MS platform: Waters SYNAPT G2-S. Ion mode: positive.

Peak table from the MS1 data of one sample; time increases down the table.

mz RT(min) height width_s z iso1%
344.243 3.58 1.5e4 17 - -
130.050 3.58 9.6e3 17 - -
225.110 3.58 8.8e3 17 - -
391.099 3.58 6.9e3 20 1 22
199.021 3.58 5.8e3 33 - -
129.067 3.58 4.9e3 17 - -
267.121 3.63 1.4e4 17 - -
483.146 3.71 5.7e4 25 1 21
130.066 3.71 1.6e4 21 - -
383.130 3.71 1.0e4 17 - -
255.120 3.71 1.0e4 17 - -
207.101 3.71 8.1e3 17 - -
307.115 3.71 8.0e3 17 - -
497.126 3.71 8.0e3 13 - -
387.161 3.71 7.2e3 17 - -
249.111 3.71 5.7e3 17 - -
417.128 3.71 4.4e3 32 1 21
477.135 3.71 4.2e3 20 - -
449.141 3.77 2.3e4 20 - -
481.130 3.77 2.2e4 12 - -
223.097 3.77 5.3e3 12 - -
233.117 3.77 5.0e3 17 - -
379.099 3.77 4.2e3 13 - -
269.136 3.85 2.0e4 15 - -
103.055 3.85 1.7e4 17 - -
263.089 3.85 5.6e3 15 - -
425.142 3.85 5.3e3 20 1 24
449.106 3.85 4.0e3 20 - -
273.076 3.91 3.2e4 17 - -
471.088 3.91 1.2e4 12 - -
421.146 3.91 1.1e4 12 - -
358.222 3.91 1.1e4 15 - -
419.095 3.91 7.4e3 17 - -
221.079 3.91 7.1e3 17 - -
265.105 4.05 3.6e4 24 1 14
471.182 4.05 1.2e4 20 - -
399.161 4.05 1.0e4 17 - -
414.117 4.11 3.9e4 20 1 22
333.130 4.11 1.1e4 29 - -
161.060 4.11 1.0e4 32 - -
328.211 4.11 1.0e4 20 1 24
365.121 4.11 5.1e3 17 - -
133.065 4.11 4.2e3 17 - -
431.144 4.19 9.1e4 20 1 23
239.139 4.19 7.4e3 29 - -
211.094 4.19 6.4e3 12 - -
311.147 4.19 6.3e3 29 - -
397.146 4.19 4.7e3 24 - -
445.160 4.25 5.0e6 12 1 29
428.133 4.25 2.2e6 12 1 22
467.142 4.25 9.5e4 17 1 24
410.122 4.25 9.5e4 12 1 23
446.139 4.25 3.8e4 17 1 37
460.159 4.25 3.5e4 17 1 26
450.115 4.25 2.4e4 12 1 24
392.112 4.25 2.0e4 12 1 24
125.097 4.25 1.9e4 15 - -
339.086 4.25 1.0e4 12 - -
321.075 4.25 9.1e3 17 - -
267.065 4.25 8.6e3 17 - -
382.128 4.25 6.4e3 12 - -
293.080 4.25 5.3e3 12 - -
165.070 4.25 4.8e3 12 - -
201.055 4.25 4.8e3 17 - -
252.042 4.25 4.7e3 17 - -
367.080 4.25 4.6e3 12 - -
269.080 4.25 4.4e3 17 - -
152.062 4.25 4.3e3 17 - -
239.071 4.25 3.7e3 13 - -
293.147 4.33 6.0e5 12 1 12
271.165 4.33 1.9e5 12 1 12
369.151 4.33 1.1e5 15 1 16
130.050 4.33 3.8e4 12 - -
254.138 4.33 2.5e4 12 - -
286.201 4.33 2.4e4 15 - -
147.077 4.33 1.9e4 15 - -
330.227 4.33 1.8e4 15 - -
315.128 4.33 1.4e4 15 - -
276.120 4.33 7.5e3 12 - -
351.105 4.33 6.7e3 20 - -
280.087 4.33 6.5e3 12 - -
265.122 4.33 5.2e3 12 - -
185.023 4.33 3.7e3 24 - -
429.172 4.39 5.4e4 25 - -
449.141 4.39 1.5e4 12 - -
267.120 4.39 1.4e4 20 - -
221.077 4.39 9.8e3 17 1 10
244.095 4.39 4.1e3 20 - -
193.122 4.53 5.7e3 20 - -
211.132 4.53 5.6e3 20 - -
175.112 4.53 5.2e3 17 - -
356.242 4.53 4.4e3 32 - -
391.133 4.53 3.6e3 37 - -
253.155 4.58 9.1e3 33 - -
227.126 4.58 4.3e3 28 - -
330.227 4.66 1.2e5 17 - -
285.185 4.66 3.8e4 13 - -
293.136 4.66 3.6e3 28 - -
411.161 4.72 3.4e4 16 - -
235.131 4.72 9.1e3 13 - -
